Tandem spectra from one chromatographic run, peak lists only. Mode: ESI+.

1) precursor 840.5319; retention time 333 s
m/e | rel_int
--- | ---
120.055 | 74
180.081 | 198
204.084 | 41
206.062 | 77
228.085 | 1000
229.088 | 141
246.097 | 105
256.082 | 800
257.085 | 129
264.107 | 162
274.093 | 76
288.109 | 631
289.113 | 134
306.121 | 735
307.125 | 133
324.132 | 278
325.135 | 59
403.330 | 44
421.339 | 440
422.343 | 136
439.351 | 275
440.354 | 97
804.512 | 50

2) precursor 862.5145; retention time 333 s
m/e | rel_int
--- | ---
184.052 | 11
346.116 | 209
347.120 | 36
862.513 | 1000

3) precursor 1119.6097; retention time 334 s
m/e | rel_int
--- | ---
180.044 | 8
180.082 | 9
228.085 | 14
256.081 | 28
257.084 | 12
288.109 | 28
289.113 | 18
306.121 | 37
307.138 | 8
324.132 | 18
325.131 | 8
346.115 | 29
403.327 | 8
421.342 | 10
422.344 | 9
619.418 | 8
637.422 | 9
676.415 | 10
736.435 | 14
796.471 | 24
797.468 | 15
844.510 | 12
862.513 | 11
895.528 | 8
896.518 | 17
913.533 | 10
914.537 | 8
1002.579 | 9
1057.558 | 11
1059.588 | 87
1060.590 | 46
1061.596 | 22
1101.585 | 8
1117.592 | 100
1117.704 | 9
1119.609 | 1000

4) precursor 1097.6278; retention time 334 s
m/e | rel_int
--- | ---
152.047 | 190
180.044 | 165
180.081 | 134
198.056 | 237
206.064 | 60
216.068 | 359
228.085 | 631
229.088 | 73
246.096 | 79
256.081 | 755
257.085 | 115
264.110 | 147
274.091 | 66
288.110 | 885
289.113 | 161
306.122 | 1000
307.124 | 169
324.133 | 245
403.330 | 186
404.332 | 61
421.339 | 221
422.344 | 68
618.416 | 173
619.416 | 62
636.427 | 199
637.431 | 61
786.499 | 62
804.509 | 66
894.521 | 284
895.530 | 117
912.535 | 204
913.539 | 135
1001.583 | 144
1002.587 | 115
1019.595 | 122
1020.598 | 76

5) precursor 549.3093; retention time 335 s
m/e | rel_int
--- | ---
90.025 | 55
109.001 | 153
120.054 | 68
127.014 | 91
138.031 | 57
152.047 | 584
180.045 | 279
180.081 | 167
184.041 | 48
198.057 | 277
204.082 | 43
206.063 | 51
216.069 | 237
228.085 | 1000
229.088 | 172
246.095 | 45
256.081 | 433
257.085 | 79
264.109 | 64
288.111 | 171
289.111 | 45
306.121 | 224
318.704 | 50
324.133 | 53
403.328 | 69
421.341 | 133
547.360 | 121

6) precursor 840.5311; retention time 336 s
m/e | rel_int
--- | ---
109.072 | 48
120.054 | 98
133.075 | 45
180.080 | 229
184.052 | 59
201.147 | 53
204.083 | 77
206.061 | 62
213.144 | 41
228.085 | 1000
229.087 | 171
239.163 | 68
246.099 | 126
256.081 | 848
257.085 | 142
264.106 | 186
274.094 | 97
288.110 | 604
289.114 | 176
306.121 | 700
307.123 | 162
324.133 | 323
325.135 | 53
339.255 | 51
421.341 | 502
422.342 | 161
439.351 | 302
440.352 | 93
481.363 | 47

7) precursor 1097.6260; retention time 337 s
m/e | rel_int
--- | ---
152.047 | 68
180.045 | 44
180.080 | 106
198.057 | 87
206.062 | 44
216.069 | 236
228.085 | 350
229.089 | 46
256.082 | 466
257.085 | 71
264.108 | 116
274.094 | 77
276.095 | 106
288.110 | 709
289.113 | 121
306.121 | 1000
307.124 | 195
324.133 | 367
325.136 | 68
403.329 | 97
421.340 | 516
422.344 | 173
481.364 | 95
786.497 | 76
787.504 | 55
804.510 | 370
805.513 | 242
806.518 | 45
894.522 | 66
912.533 | 78
913.540 | 46
1001.583 | 44
1019.593 | 86
1020.595 | 57
1093.621 | 231
1094.620 | 136

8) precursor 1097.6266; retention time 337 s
m/e | rel_int
--- | ---
152.048 | 89
180.044 | 78
180.081 | 118
198.057 | 112
206.062 | 53
216.068 | 278
228.084 | 407
229.087 | 65
246.097 | 60
256.082 | 510
257.084 | 86
264.108 | 118
274.093 | 69
276.093 | 82
288.109 | 729
289.113 | 130
306.121 | 1000
307.124 | 165
324.133 | 347
325.135 | 55
403.328 | 92
421.339 | 468
422.343 | 162
481.363 | 76
786.497 | 59
804.508 | 293
805.512 | 178
806.513 | 47
894.521 | 65
895.525 | 42
912.533 | 79
1001.580 | 48
1019.593 | 68
1020.596 | 45
1093.619 | 75
1094.624 | 47

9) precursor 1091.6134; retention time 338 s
m/e | rel_int
--- | ---
152.047 | 109
166.028 | 53
180.047 | 93
180.081 | 107
198.057 | 106
206.062 | 62
216.069 | 311
228.085 | 507
246.097 | 56
256.082 | 486
264.110 | 170
274.093 | 94
276.094 | 74
288.110 | 816
306.122 | 984
307.122 | 70
324.132 | 351
335.262 | 47
346.116 | 53
403.332 | 169
421.338 | 547
481.364 | 90
618.418 | 125
636.422 | 104
786.499 | 85
804.508 | 262
894.522 | 236
912.531 | 193
1001.580 | 95
1019.592 | 102
1029.578 | 65
1089.594 | 1000
1091.610 | 997

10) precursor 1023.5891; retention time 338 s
m/e | rel_int
--- | ---
109.000 | 65
138.030 | 119
166.029 | 206
180.080 | 163
184.040 | 169
202.052 | 162
220.063 | 224
228.085 | 666
229.088 | 86
256.082 | 727
257.085 | 88
264.110 | 107
288.109 | 811
289.111 | 89
306.122 | 1000
307.124 | 151
321.247 | 68
324.132 | 291
403.329 | 179
421.340 | 196
422.342 | 119
463.352 | 64
604.400 | 65
804.507 | 112
805.511 | 82
894.521 | 215
895.524 | 115
896.543 | 79
912.531 | 223
913.539 | 78
987.567 | 146
988.579 | 98
1019.561 | 79
1020.563 | 122
1021.570 | 238
1023.576 | 80

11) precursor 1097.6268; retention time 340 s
m/e | rel_int
--- | ---
109.001 | 77
138.030 | 125
166.028 | 314
180.081 | 115
198.057 | 302
216.069 | 351
228.085 | 634
229.087 | 85
246.096 | 65
256.082 | 737
257.085 | 124
264.109 | 122
274.094 | 86
288.110 | 905
289.113 | 162
306.121 | 1000
307.124 | 193
324.133 | 247
403.328 | 245
404.332 | 67
421.339 | 261
422.343 | 95
618.416 | 143
636.427 | 196
637.429 | 93
786.498 | 62
868.540 | 59
894.522 | 325
895.526 | 182
896.527 | 73
912.531 | 283
913.537 | 179
1001.581 | 213
1002.589 | 123
1019.594 | 176
1020.596 | 108

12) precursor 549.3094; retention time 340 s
m/e | rel_int
--- | ---
90.025 | 63
109.001 | 133
120.055 | 97
127.013 | 117
138.030 | 426
152.047 | 59
156.044 | 70
166.028 | 597
167.032 | 57
180.081 | 147
198.057 | 238
204.083 | 41
206.063 | 42
216.069 | 247
228.084 | 1000
229.088 | 156
246.097 | 69
256.081 | 412
257.086 | 75
264.108 | 56
288.111 | 184
289.112 | 41
306.121 | 158
324.133 | 57
403.329 | 72
421.338 | 102
422.343 | 42

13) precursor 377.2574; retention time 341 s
m/e | rel_int
--- | ---
95.057 | 55
109.076 | 54
112.001 | 108
121.008 | 51
130.976 | 167
148.990 | 105
149.106 | 34
157.081 | 57
223.031 | 43
224.034 | 36
319.184 | 117
320.191 | 47
337.191 | 132
338.197 | 72
343.217 | 39
355.199 | 41
375.246 | 79
377.257 | 1000

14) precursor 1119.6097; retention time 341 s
m/e | rel_int
--- | ---
198.055 | 7
216.070 | 11
228.086 | 8
256.083 | 10
288.110 | 21
289.113 | 11
306.122 | 19
324.139 | 10
346.119 | 21
347.121 | 5
355.212 | 11
377.257 | 13
409.147 | 5
411.135 | 7
676.419 | 9
736.451 | 13
796.465 | 54
797.463 | 23
798.478 | 7
844.496 | 16
845.505 | 10
898.506 | 6
913.533 | 6
1002.575 | 6
1059.588 | 109
1060.588 | 55
1061.604 | 24
1062.579 | 6
1119.609 | 1000

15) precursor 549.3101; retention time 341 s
m/e | rel_int
--- | ---
90.025 | 90
109.001 | 180
112.002 | 82
120.055 | 157
127.014 | 82
138.031 | 143
152.048 | 574
161.109 | 78
166.027 | 265
180.043 | 159
180.081 | 203
188.009 | 86
197.101 | 99
198.058 | 211
204.082 | 66
206.061 | 67
216.069 | 286
228.084 | 1000
229.089 | 172
243.126 | 200
246.095 | 100
256.081 | 431
264.108 | 72
274.089 | 77
288.109 | 260
306.122 | 231
319.184 | 104
337.196 | 102
374.248 | 406
374.749 | 170
403.331 | 82
409.302 | 65
421.336 | 112
422.339 | 74
546.349 | 86
547.364 | 127

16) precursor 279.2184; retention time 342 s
m/e | rel_int
--- | ---
67.022 | 265
77.013 | 48
79.023 | 334
81.039 | 702
82.043 | 52
85.034 | 131
91.024 | 236
93.040 | 214
95.056 | 1000
96.056 | 52
105.041 | 176
107.057 | 281
109.036 | 43
109.074 | 344
110.075 | 52
119.058 | 143
121.074 | 133
123.091 | 124
131.058 | 125
133.077 | 119
135.092 | 123
137.109 | 118
147.093 | 221
149.109 | 242
161.107 | 107
163.090 | 45
163.125 | 129
173.111 | 138
177.103 | 44
179.062 | 75
191.064 | 50
205.083 | 60
218.086 | 59
219.040 | 43
233.120 | 43
279.219 | 86

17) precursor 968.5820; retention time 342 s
m/e | rel_int
--- | ---
120.055 | 49
180.081 | 175
189.144 | 54
201.145 | 73
203.160 | 141
206.062 | 69
228.085 | 821
229.088 | 94
246.097 | 92
256.082 | 764
257.084 | 144
264.109 | 166
274.094 | 86
288.110 | 817
289.112 | 143
306.121 | 1000
307.124 | 209
323.263 | 42
324.133 | 384
325.135 | 68
405.344 | 91
423.355 | 165
424.358 | 70
567.403 | 156
568.406 | 62
585.415 | 142
586.417 | 60
968.580 | 122

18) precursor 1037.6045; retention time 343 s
m/e | rel_int
--- | ---
120.052 | 70
152.047 | 102
180.044 | 82
180.081 | 211
184.042 | 85
198.055 | 68
202.052 | 167
206.061 | 52
216.068 | 220
228.084 | 498
234.079 | 141
246.096 | 52
256.081 | 547
257.084 | 65
264.109 | 126
265.114 | 56
274.091 | 86
288.109 | 513
289.110 | 80
306.122 | 705
307.125 | 125
324.133 | 1000
325.138 | 139
403.328 | 122
421.338 | 169
622.410 | 180
804.511 | 51
852.521 | 56
870.530 | 66
894.520 | 155
895.523 | 59
912.527 | 136
913.538 | 69
945.557 | 76
1002.586 | 52
1035.579 | 222

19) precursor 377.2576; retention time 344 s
m/e | rel_int
--- | ---
130.976 | 90
147.094 | 51
148.988 | 58
235.132 | 60
337.192 | 127
338.201 | 65
377.259 | 1000

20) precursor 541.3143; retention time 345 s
m/e | rel_int
--- | ---
109.001 | 119
120.055 | 85
127.013 | 107
152.047 | 663
153.049 | 62
180.045 | 267
180.081 | 174
198.056 | 248
203.161 | 53
216.068 | 249
220.042 | 51
228.084 | 1000
229.087 | 128
246.096 | 47
256.082 | 401
257.084 | 80
264.035 | 86
264.107 | 52
281.063 | 147
288.110 | 214
289.111 | 49
306.122 | 201
307.124 | 44
324.134 | 46
405.342 | 49
423.358 | 51

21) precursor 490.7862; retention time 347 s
m/e | rel_int
--- | ---
84.999 | 44
105.042 | 81
109.001 | 109
109.074 | 72
117.028 | 332
120.054 | 138
122.070 | 64
127.014 | 45
141.030 | 128
179.086 | 52
180.081 | 157
201.142 | 44
204.083 | 88
228.085 | 1000
229.087 | 153
246.096 | 65
256.081 | 325
257.083 | 48
288.110 | 143
306.122 | 92
363.162 | 40
403.329 | 57
421.338 | 117

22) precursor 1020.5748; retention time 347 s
m/e | rel_int
--- | ---
141.033 | 5
180.080 | 6
228.086 | 19
256.084 | 12
286.092 | 5
288.110 | 15
289.114 | 5
306.123 | 25
307.124 | 5
324.133 | 16
325.141 | 5
346.116 | 117
347.127 | 15
404.331 | 7
421.341 | 7
598.413 | 8
637.416 | 10
697.431 | 36
698.434 | 26
844.505 | 19
845.516 | 8
1018.556 | 6
1020.575 | 1000

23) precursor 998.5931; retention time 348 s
m/e | rel_int
--- | ---
120.055 | 89
141.032 | 68
159.042 | 57
180.081 | 154
184.052 | 44
206.067 | 74
220.068 | 87
228.085 | 680
229.089 | 126
239.164 | 54
246.096 | 85
256.081 | 631
257.085 | 134
264.108 | 202
274.096 | 47
288.109 | 653
289.112 | 167
306.121 | 1000
307.121 | 80
321.246 | 47
324.132 | 562
325.137 | 83
403.326 | 224
404.330 | 74
421.339 | 331
422.346 | 94
463.350 | 67
481.361 | 49
579.406 | 123
597.408 | 133
622.402 | 76
786.491 | 62
787.492 | 46
804.524 | 48
846.518 | 59
847.527 | 48

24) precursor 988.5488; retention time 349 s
m/e | rel_int
--- | ---
184.053 | 7
256.081 | 9
288.111 | 8
306.123 | 12
307.119 | 5
310.118 | 9
324.133 | 9
346.114 | 41
347.117 | 7
605.383 | 5
767.431 | 6
826.490 | 45
827.487 | 18
828.497 | 10
868.531 | 6
926.549 | 22
927.554 | 13
928.540 | 7
988.548 | 1000

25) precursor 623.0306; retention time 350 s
m/e | rel_int
--- | ---
289.930 | 54
329.950 | 40
331.214 | 93
331.944 | 104
373.956 | 54
393.961 | 184
395.958 | 46
413.968 | 125
415.963 | 123
455.981 | 189
457.980 | 40
475.987 | 184
477.985 | 327
540.005 | 868
541.003 | 109
558.015 | 283
623.031 | 1000

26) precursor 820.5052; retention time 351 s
m/e | rel_int
--- | ---
120.057 | 40
143.082 | 43
180.081 | 235
201.142 | 41
204.083 | 61
206.062 | 91
228.084 | 1000
229.087 | 167
246.097 | 82
253.181 | 54
256.081 | 754
257.085 | 97
264.107 | 168
288.109 | 554
289.112 | 92
301.199 | 46
306.121 | 610
307.124 | 59
324.132 | 248
325.131 | 54
355.251 | 52
437.334 | 752
438.340 | 190
439.339 | 46
497.357 | 45
820.500 | 71

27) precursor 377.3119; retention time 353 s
m/e | rel_int
--- | ---
93.040 | 46
95.056 | 43
107.058 | 75
121.074 | 45
135.091 | 45
142.053 | 79
149.109 | 135
157.078 | 1000
158.083 | 132
159.094 | 578
160.098 | 60
171.094 | 111
183.096 | 41
197.113 | 57
237.147 | 52
251.163 | 61
252.171 | 40
253.179 | 52
377.311 | 708

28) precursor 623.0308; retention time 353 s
m/e | rel_int
--- | ---
323.181 | 55
331.945 | 83
351.948 | 61
393.963 | 163
413.968 | 109
415.964 | 100
455.982 | 144
457.978 | 44
475.989 | 203
477.984 | 365
540.004 | 911
541.008 | 72
558.015 | 273
623.032 | 1000

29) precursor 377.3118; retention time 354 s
m/e | rel_int
--- | ---
93.040 | 50
95.057 | 48
107.057 | 74
121.075 | 73
135.092 | 52
142.054 | 45
149.109 | 127
155.063 | 41
157.078 | 1000
158.081 | 136
159.094 | 554
160.096 | 67
171.095 | 82
197.114 | 63
209.115 | 48
235.130 | 71
237.151 | 48
250.158 | 43
251.162 | 87
252.171 | 50
253.178 | 57
375.292 | 104
377.311 | 652

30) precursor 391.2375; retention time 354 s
m/e | rel_int
--- | ---
69.035 | 30
83.053 | 45
105.041 | 34
109.074 | 51
135.092 | 41
145.079 | 37
155.062 | 60
157.078 | 196
169.078 | 64
171.095 | 48
181.082 | 70
183.097 | 100
195.095 | 143
197.113 | 99
199.130 | 36
207.097 | 47
209.115 | 70
210.119 | 38
211.128 | 73
213.107 | 32
213.143 | 37
221.114 | 68
223.129 | 40
225.145 | 43
234.126 | 72
235.129 | 95
236.142 | 38
247.131 | 39
249.150 | 193
250.158 | 153
251.160 | 120
253.176 | 38
269.179 | 56
375.296 | 251
377.318 | 37
391.235 | 1000

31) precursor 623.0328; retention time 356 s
m/e | rel_int
--- | ---
125.966 | 45
289.931 | 76
290.914 | 47
331.944 | 75
351.949 | 71
373.957 | 39
393.964 | 213
413.971 | 84
415.966 | 83
455.981 | 190
457.977 | 65
475.989 | 165
477.987 | 253
540.003 | 809
541.007 | 87
558.016 | 263
623.031 | 1000

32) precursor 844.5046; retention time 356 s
m/e | rel_int
--- | ---
184.055 | 22
202.065 | 6
244.079 | 7
286.090 | 10
346.116 | 103
347.125 | 13
481.289 | 60
482.291 | 18
623.393 | 12
624.395 | 5
784.474 | 9
844.502 | 1000

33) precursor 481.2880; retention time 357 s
m/e | rel_int
--- | ---
355.215 | 510
356.217 | 129
481.288 | 1000

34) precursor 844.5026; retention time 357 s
m/e | rel_int
--- | ---
184.052 | 85
191.159 | 14
244.079 | 13
337.265 | 19
346.118 | 95
347.117 | 28
369.215 | 14
387.204 | 15
390.160 | 22
419.269 | 35
467.360 | 15
481.220 | 18
481.290 | 84
482.294 | 60
501.208 | 13
511.300 | 22
623.388 | 19
840.571 | 14
841.428 | 22
842.467 | 16
842.580 | 13
844.503 | 1000

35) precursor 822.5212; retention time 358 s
m/e | rel_int
--- | ---
135.092 | 57
161.106 | 42
180.080 | 176
184.049 | 80
206.061 | 69
228.085 | 486
229.089 | 54
246.097 | 65
256.083 | 424
257.086 | 122
264.106 | 76
267.196 | 66
288.112 | 352
290.005 | 40
306.123 | 347
307.117 | 42
324.132 | 247
331.137 | 44
365.146 | 50
376.310 | 50
379.272 | 184
419.276 | 70
421.340 | 160
423.356 | 42
439.366 | 54
441.361 | 67
449.306 | 44
463.279 | 46
465.294 | 1000
466.296 | 277
467.311 | 101
468.311 | 60
481.289 | 254
482.293 | 85
819.499 | 52
820.488 | 46

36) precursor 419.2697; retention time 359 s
m/e | rel_int
--- | ---
333.226 | 18
355.214 | 89
356.216 | 19
387.242 | 341
388.246 | 69
389.254 | 38
419.269 | 1000

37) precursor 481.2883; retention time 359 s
m/e | rel_int
--- | ---
124.912 | 26
135.089 | 21
333.232 | 191
334.235 | 35
337.262 | 62
338.270 | 24
355.214 | 443
356.219 | 160
365.257 | 25
373.228 | 18
374.235 | 23
440.193 | 18
479.222 | 25
479.305 | 24
481.287 | 1000

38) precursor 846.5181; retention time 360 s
m/e | rel_int
--- | ---
184.053 | 21
286.092 | 15
346.116 | 138
347.117 | 22
625.406 | 14
844.502 | 211
846.517 | 1000

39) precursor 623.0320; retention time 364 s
m/e | rel_int
--- | ---
331.944 | 63
351.952 | 59
352.934 | 44
353.945 | 58
393.962 | 203
413.968 | 97
415.966 | 114
455.984 | 159
457.980 | 55
475.989 | 174
477.983 | 285
540.003 | 864
541.011 | 80
558.014 | 281
623.031 | 1000

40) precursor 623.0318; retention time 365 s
m/e | rel_int
--- | ---
287.936 | 42
289.929 | 62
331.942 | 51
351.949 | 79
353.945 | 45
393.964 | 145
413.971 | 89
415.966 | 122
455.981 | 104
475.988 | 148
477.984 | 240
540.003 | 825
541.006 | 78
558.016 | 287
623.031 | 1000

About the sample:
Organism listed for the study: Several mushrooms species
Mass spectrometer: impact HD
This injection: extract: methanol; setting: wild collected, mushroom festival, rural; material: mushroom fruiting body tissue
Data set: Mount Pisgah Mushrooms 2019 Samples
Accession: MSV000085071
